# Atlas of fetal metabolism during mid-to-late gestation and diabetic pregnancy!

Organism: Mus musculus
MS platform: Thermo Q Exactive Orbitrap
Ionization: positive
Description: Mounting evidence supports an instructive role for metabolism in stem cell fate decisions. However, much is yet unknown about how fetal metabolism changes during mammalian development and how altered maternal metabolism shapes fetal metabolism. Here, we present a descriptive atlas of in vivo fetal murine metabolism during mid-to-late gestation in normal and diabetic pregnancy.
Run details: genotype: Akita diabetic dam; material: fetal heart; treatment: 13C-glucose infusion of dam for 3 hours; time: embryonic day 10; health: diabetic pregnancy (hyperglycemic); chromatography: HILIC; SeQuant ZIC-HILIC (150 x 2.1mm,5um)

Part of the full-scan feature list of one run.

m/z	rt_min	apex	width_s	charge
317.076	12.07	6.4e3	23	-
226.180	12.07	5.9e3	202	-
413.178	12.07	5.9e3	16	-
174.149	12.07	5.7e3	286	-
291.024	12.07	5.5e3	30	-
147.133	12.12	2.2e5	17	1
147.159	12.12	1.7e5	10	1
147.095	12.12	1.6e5	20	1
148.110	12.12	1.5e5	24	1
147.108	12.12	1.1e5	27	-
209.075	12.12	7.6e4	37	1
147.138	12.12	6.6e4	20	-
226.087	12.12	6.4e4	30	-
212.106	12.12	5.5e4	64	-
369.057	12.12	4.0e4	27	-
212.175	12.12	3.9e4	23	-
213.095	12.12	3.6e4	64	-
359.165	12.12	3.2e4	24	-
207.051	12.12	2.9e4	27	-
475.170	12.12	2.4e4	20	-
347.075	12.12	2.4e4	27	-
207.093	12.12	2.2e4	30	-
212.137	12.12	2.0e4	44	-
340.191	12.12	1.5e4	23	-
273.069	12.12	1.5e4	30	-
351.046	12.12	1.4e4	23	-
212.149	12.12	1.4e4	426	-
212.119	12.12	1.4e4	17	-
449.023	12.12	1.3e4	30	-
431.013	12.12	1.3e4	30	-
377.163	12.12	1.2e4	16	-
171.138	12.12	1.1e4	117	-
130.050	12.12	1.1e4	121	-
392.288	12.12	9.1e3	253	-
329.064	12.12	8.9e3	23	-
395.053	12.12	8.8e3	20	-
169.154	12.12	8.8e3	16	-
130.126	12.12	8.6e3	13	-
130.072	12.12	8.5e3	13	-
416.029	12.12	8.4e3	24	-
169.072	12.12	7.9e3	17	-
230.175	12.12	7.9e3	232	-
269.097	12.12	7.7e3	17	-
169.087	12.12	7.7e3	63	-
399.158	12.12	7.4e3	16	-
202.145	12.12	6.8e3	262	-
242.158	12.12	6.4e3	103	-
115.076	12.12	6.4e3	244	-
307.052	12.12	6.1e3	23	-
198.150	12.12	5.8e3	55	-
83.061	12.12	5.5e3	53	-
113.060	12.12	5.3e3	52	-
268.191	12.12	5.2e3	28	-
161.096	12.12	4.9e3	23	-
288.196	12.12	4.9e3	69	-
315.150	12.12	4.4e3	34	-
147.067	12.17	1.3e5	20	1
212.063	12.17	6.2e4	30	-
147.105	12.17	5.4e4	24	-
212.178	12.17	5.3e4	86	-
147.100	12.17	3.9e4	24	-
315.159	12.17	3.5e4	37	-
212.116	12.17	2.3e4	31	-
212.082	12.17	2.2e4	71	-
212.055	12.17	2.1e4	30	-
212.140	12.17	1.9e4	37	-
212.073	12.17	1.8e4	31	-
225.091	12.17	1.3e4	24	-
427.041	12.17	1.3e4	30	-
117.070	12.17	1.1e4	407	-
249.197	12.17	9.3e3	78	-
158.097	12.17	8.7e3	394	-
250.181	12.17	8.6e3	82	-
169.134	12.17	8.0e3	401	-
160.108	12.17	7.3e3	113	-
295.094	12.17	7.1e3	20	-
172.113	12.17	6.9e3	27	-
213.124	12.17	6.7e3	66	-
391.026	12.17	6.7e3	27	-
156.139	12.17	6.2e3	124	-
113.072	12.17	5.9e3	47	-
394.190	12.17	5.2e3	23	-
382.201	12.17	5.1e3	34	-
118.101	12.17	5.0e3	80	-
243.138	12.23	9.2e3	27	-
200.184	12.23	8.4e3	367	-
74.024	12.23	7.3e3	47	-
128.071	12.23	7.2e3	207	-
370.234	12.23	6.4e3	82	-
100.025	12.23	6.0e3	27	-
272.259	12.23	5.7e3	55	-
212.012	12.29	4.4e4	37	-
157.086	12.34	6.0e3	192	-
175.143	12.40	5.2e4	16	-
205.086	12.40	1.7e4	384	-
325.144	12.40	1.2e4	426	-
189.123	12.40	6.0e3	23	-
180.102	12.40	5.4e3	129	-
141.139	12.40	4.1e3	27	-
322.078	12.45	9.2e4	17	1
